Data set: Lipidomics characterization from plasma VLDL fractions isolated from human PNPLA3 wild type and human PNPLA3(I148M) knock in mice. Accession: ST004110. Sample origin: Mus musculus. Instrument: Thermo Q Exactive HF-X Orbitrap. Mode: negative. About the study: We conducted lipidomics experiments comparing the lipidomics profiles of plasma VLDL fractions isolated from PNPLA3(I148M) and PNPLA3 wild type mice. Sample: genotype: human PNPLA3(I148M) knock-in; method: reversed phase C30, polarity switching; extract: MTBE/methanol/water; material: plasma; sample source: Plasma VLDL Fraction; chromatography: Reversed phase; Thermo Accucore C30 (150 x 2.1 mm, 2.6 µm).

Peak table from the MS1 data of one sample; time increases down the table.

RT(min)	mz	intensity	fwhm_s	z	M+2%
15.63	582.882	8.1e4	25	-	-
15.63	770.962	6.9e4	20	-	-
15.64	262.990	9.7e4	34	-	-
15.64	509.495	9.3e4	20	-	-
15.64	357.153	6.5e4	6	-	-
15.67	840.946	7.3e4	14	-	-
15.67	244.107	6.8e4	4	-	-
15.69	259.936	1.0e5	30	-	-
15.69	225.897	7.6e4	11	-	-
15.69	371.902	6.7e4	41	-	-
15.69	317.966	6.3e4	6	-	-
15.70	249.964	1.2e5	7	-	-
15.70	652.829	8.0e4	8	-	-
15.70	278.111	7.5e4	13	-	-
15.71	248.731	1.3e5	7	-	-
15.71	260.916	7.4e4	18	-	-
15.71	386.130	6.5e4	14	-	-
15.73	349.875	7.7e4	7	-	-
15.74	686.594	9.4e4	5	-	-
15.74	301.115	6.8e4	20	-	-
15.74	209.154	5.9e4	32	-	-
15.76	540.858	9.4e4	34	-	-
15.76	762.602	8.0e4	32	-	-
15.76	455.151	6.1e4	16	-	-
15.77	685.590	1.0e5	11	-	-
15.77	357.153	7.4e4	45	-	-
15.77	701.586	6.6e4	17	-	-
15.80	403.093	1.1e5	36	-	-
15.80	582.909	8.8e4	13	-	-
15.80	610.843	7.2e4	7	-	-
15.80	758.942	6.7e4	12	-	-
15.82	224.984	1.5e5	19	-	-
15.82	658.819	7.1e4	6	-	-
15.82	218.078	6.6e4	16	-	-
15.83	719.587	8.9e4	26	-	-
15.83	249.120	8.9e4	6	-	-
15.83	250.160	8.8e4	18	-	-
15.83	427.157	6.8e4	8	-	-
15.83	411.385	6.7e4	11	-	-
15.85	555.499	6.6e4	20	-	-
15.86	393.943	7.5e4	12	-	-
15.86	216.118	5.8e4	14	-	-
15.88	514.894	1.1e5	47	-	-
15.88	396.892	1.0e5	22	-	-
15.88	550.945	8.6e4	42	-	-
15.88	413.091	7.3e4	5	-	-
15.88	430.928	5.1e4	8	-	-
15.89	652.829	8.4e4	12	-	-
15.89	372.127	7.8e4	19	-	-
15.89	640.810	7.5e4	26	-	-
15.89	346.997	7.2e4	14	-	-
15.89	400.109	5.6e4	4	-	-
15.89	331.112	5.3e4	6	-	-
15.91	249.964	1.7e5	14	-	-
15.91	756.945	1.0e5	54	-	-
15.91	231.048	7.2e4	34	-	-
15.91	656.887	5.9e4	4	-	-
15.92	560.876	1.8e5	6	-	-
15.92	453.432	1.6e5	26	-	-
15.92	562.875	1.2e5	6	-	-
15.92	232.932	1.0e5	7	-	-
15.92	527.467	9.6e4	40	-	-
15.92	287.070	8.8e4	16	-	-
15.92	642.806	7.7e4	8	-	-
15.92	315.082	5.7e4	17	-	-
15.94	414.125	8.6e4	9	-	-
15.94	466.945	7.6e4	15	-	-
15.94	472.936	7.3e4	7	-	-
15.94	230.098	6.1e4	6	-	-
15.94	590.898	4.9e4	8	-	-
15.95	538.927	1.3e5	43	-	-
15.95	248.730	1.1e5	11	-	-
15.95	249.214	1.0e5	6	-	-
15.95	288.936	9.9e4	41	-	-
15.95	500.907	8.0e4	11	-	-
15.95	355.087	8.0e4	56	-	-
15.95	231.110	7.6e4	26	-	-
15.96	249.120	7.9e4	6	-	-
15.96	301.526	6.2e4	26	-	-
15.98	427.972	6.0e4	9	-	-
15.99	249.010	1.3e5	8	-	-
15.99	317.097	9.2e4	43	-	-
15.99	237.076	7.8e4	18	-	-
15.99	840.946	7.2e4	29	-	-
16.01	552.943	8.2e4	50	-	-
16.01	362.942	7.9e4	14	-	-
16.01	250.161	7.6e4	7	-	-
16.02	203.060	6.7e4	14	-	-
16.04	247.794	7.1e4	11	-	-
16.04	208.049	5.7e4	9	-	-
16.04	365.885	5.1e4	9	-	-
16.05	249.117	8.6e4	27	-	-
16.05	458.895	6.1e4	7	-	-
16.07	208.073	9.4e4	28	-	-
16.07	582.882	8.7e4	48	-	-
16.07	342.054	8.1e4	4	-	-
16.07	413.091	7.4e4	6	-	-
16.08	218.078	8.7e4	13	-	-
16.10	245.989	8.4e4	28	-	-
16.10	582.909	7.9e4	11	-	-
